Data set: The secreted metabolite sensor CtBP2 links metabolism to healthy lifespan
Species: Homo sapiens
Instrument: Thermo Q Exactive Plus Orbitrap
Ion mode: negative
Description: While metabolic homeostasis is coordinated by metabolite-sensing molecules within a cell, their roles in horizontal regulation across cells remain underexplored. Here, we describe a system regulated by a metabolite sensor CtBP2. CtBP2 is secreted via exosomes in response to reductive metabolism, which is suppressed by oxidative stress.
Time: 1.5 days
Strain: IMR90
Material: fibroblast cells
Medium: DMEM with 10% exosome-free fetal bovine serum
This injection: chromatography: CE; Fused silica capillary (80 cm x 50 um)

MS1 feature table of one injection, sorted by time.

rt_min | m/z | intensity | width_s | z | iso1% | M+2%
7.03 | 202.108 | 3.9e4 | 4 | 1 | 12 | -
7.03 | 76.970 | 1.5e4 | 3 | - | - | -
7.03 | 370.030 | 9.6e3 | 3 | - | - | -
7.03 | 573.966 | 5.3e3 | 4 | - | - | -
7.03 | 279.098 | 4.7e3 | 3 | - | - | -
7.04 | 265.148 | 5.8e4 | 3 | 1 | 10 | 6
7.04 | 272.054 | 5.6e4 | 3 | 1 | 10 | -
7.04 | 363.124 | 1.6e4 | 3 | 1 | 22 | -
7.04 | 171.006 | 1.1e4 | 3 | - | - | -
7.04 | 475.989 | 6.7e3 | 5 | - | - | -
7.04 | 185.154 | 6.6e3 | 3 | - | - | -
7.04 | 565.984 | 5.6e3 | 3 | - | - | -
7.04 | 436.965 | 4.9e3 | 3 | - | - | -
7.04 | 468.007 | 4.5e3 | 3 | - | - | -
7.05 | 241.012 | 6.4e4 | 3 | 1 | 7 | -
7.05 | 338.988 | 9.8e3 | 3 | - | - | -
7.05 | 229.083 | 8.3e3 | 3 | - | - | -
7.05 | 534.942 | 4.7e3 | 3 | - | - | -
7.07 | 217.083 | 9.8e4 | 3 | 1 | 9 | -
7.07 | 315.060 | 1.4e4 | 3 | - | - | -
7.07 | 882.127 | 6.0e3 | 4 | 1 | 41 | -
7.07 | 154.947 | 5.1e3 | 24 | - | - | -
7.08 | 391.571 | 4.2e4 | 3 | 2 | 28 | -
7.08 | 784.150 | 3.2e4 | 3 | 1 | 33 | 7
7.08 | 252.004 | 1.8e4 | 3 | - | - | -
7.08 | 168.043 | 1.5e4 | 3 | - | - | -
7.08 | 201.113 | 1.2e4 | 3 | 1 | 12 | -
7.08 | 158.925 | 9.4e3 | 6 | - | - | -
7.08 | 349.981 | 8.1e3 | 3 | - | - | -
7.08 | 413.036 | 6.9e3 | 3 | - | - | -
7.08 | 447.958 | 6.3e3 | 4 | - | - | -
7.08 | 204.088 | 4.5e3 | 3 | - | - | -
7.09 | 108.996 | 3.3e4 | 6 | - | - | -
7.09 | 176.936 | 3.0e4 | 4 | - | - | -
7.09 | 76.970 | 1.7e4 | 5 | - | - | -
7.09 | 545.935 | 8.2e3 | 3 | - | - | -
7.09 | 643.911 | 5.5e3 | 4 | - | - | -
7.09 | 154.027 | 6.0e4 | 4 | - | - | -
7.09 | 220.065 | 1.1e4 | 3 | - | - | -
7.09 | 432.856 | 6.5e3 | 10 | - | - | -
7.11 | 249.055 | 9.0e3 | 4 | 1 | 15 | -
7.12 | 94.981 | 4.6e4 | 5 | - | - | -
7.12 | 610.799 | 1.6e4 | 10 | 1 | 8 | -
7.12 | 512.822 | 1.5e4 | 10 | - | - | -
7.12 | 586.854 | 1.2e4 | 10 | - | - | -
7.12 | 423.029 | 7.4e3 | 4 | - | - | -
7.12 | 352.890 | 5.7e3 | 8 | - | - | -
7.12 | 196.951 | 4.8e3 | 26 | - | - | -
7.13 | 258.038 | 5.3e4 | 4 | 1 | 6 | 3
7.13 | 229.083 | 1.1e4 | 3 | - | - | -
7.13 | 171.006 | 9.1e3 | 4 | - | - | -
7.13 | 356.015 | 7.8e3 | 4 | - | - | -
7.14 | 161.057 | 8.1e3 | 4 | - | - | -
7.14 | 261.028 | 6.1e3 | 3 | - | - | -
7.15 | 206.067 | 6.0e3 | 3 | - | - | -
7.15 | 281.248 | 7.4e3 | 32 | - | - | -
7.15 | 230.022 | 4.5e3 | 4 | - | - | -
7.16 | 76.970 | 1.6e4 | 6 | - | - | -
7.16 | 203.067 | 6.7e3 | 4 | - | - | -
7.16 | 247.049 | 5.4e3 | 4 | - | - | -
7.17 | 534.942 | 4.0e4 | 4 | 1 | 7 | 5
7.17 | 632.919 | 1.9e4 | 4 | 1 | 8 | 6
7.18 | 338.988 | 1.1e5 | 5 | 1 | 8 | 2
7.18 | 436.965 | 5.2e4 | 4 | 1 | 6 | 4
7.18 | 483.031 | 3.0e4 | 3 | 1 | 15 | -
7.18 | 581.007 | 1.9e4 | 3 | 1 | 18 | -
7.18 | 155.002 | 1.2e4 | 43 | - | - | -
7.18 | 678.984 | 8.0e3 | 3 | 1 | 19 | -
7.18 | 228.062 | 4.6e3 | 3 | - | - | -
7.19 | 171.139 | 2.2e4 | 4 | 1 | 11 | -
7.19 | 188.093 | 1.4e4 | 4 | 1 | 9 | -
7.19 | 480.007 | 9.0e3 | 3 | - | - | -
7.19 | 382.031 | 8.1e3 | 3 | - | - | -
7.19 | 577.984 | 7.6e3 | 3 | - | - | -
7.19 | 246.073 | 7.4e3 | 4 | - | - | -
7.19 | 675.961 | 6.6e3 | 2 | - | - | -
7.19 | 96.971 | 5.0e3 | 4 | - | - | -
7.21 | 140.012 | 1.9e5 | 3 | - | - | -
7.21 | 237.989 | 6.6e4 | 3 | 1 | 3 | -
7.21 | 335.965 | 2.4e4 | 3 | - | - | -
7.21 | 531.919 | 1.7e4 | 4 | - | - | -
7.21 | 433.942 | 1.5e4 | 4 | - | - | -
7.21 | 368.063 | 1.0e4 | 4 | - | - | -
7.21 | 629.896 | 9.7e3 | 5 | - | - | -
7.21 | 574.961 | 8.3e3 | 3 | - | - | -
7.21 | 672.938 | 7.0e3 | 3 | - | - | -
7.21 | 281.031 | 6.7e3 | 2 | - | - | -
7.21 | 727.872 | 4.4e3 | 5 | - | - | -
7.22 | 231.044 | 4.8e3 | 3 | - | - | -
7.23 | 94.981 | 4.3e4 | 4 | - | - | -
7.23 | 158.925 | 8.5e3 | 13 | - | - | -
7.24 | 108.996 | 3.3e4 | 3 | - | - | -
7.25 | 432.856 | 8.3e3 | 7 | - | - | -
7.26 | 190.072 | 3.0e4 | 4 | 1 | 9 | -
7.26 | 512.822 | 1.9e4 | 7 | 1 | 6 | -
7.26 | 236.903 | 1.2e4 | 8 | - | - | -
7.26 | 288.049 | 8.9e3 | 4 | - | - | -
7.26 | 412.882 | 7.0e3 | 11 | - | - | -
7.26 | 386.026 | 4.8e3 | 3 | - | - | -
7.27 | 151.040 | 7.3e3 | 4 | - | - | -
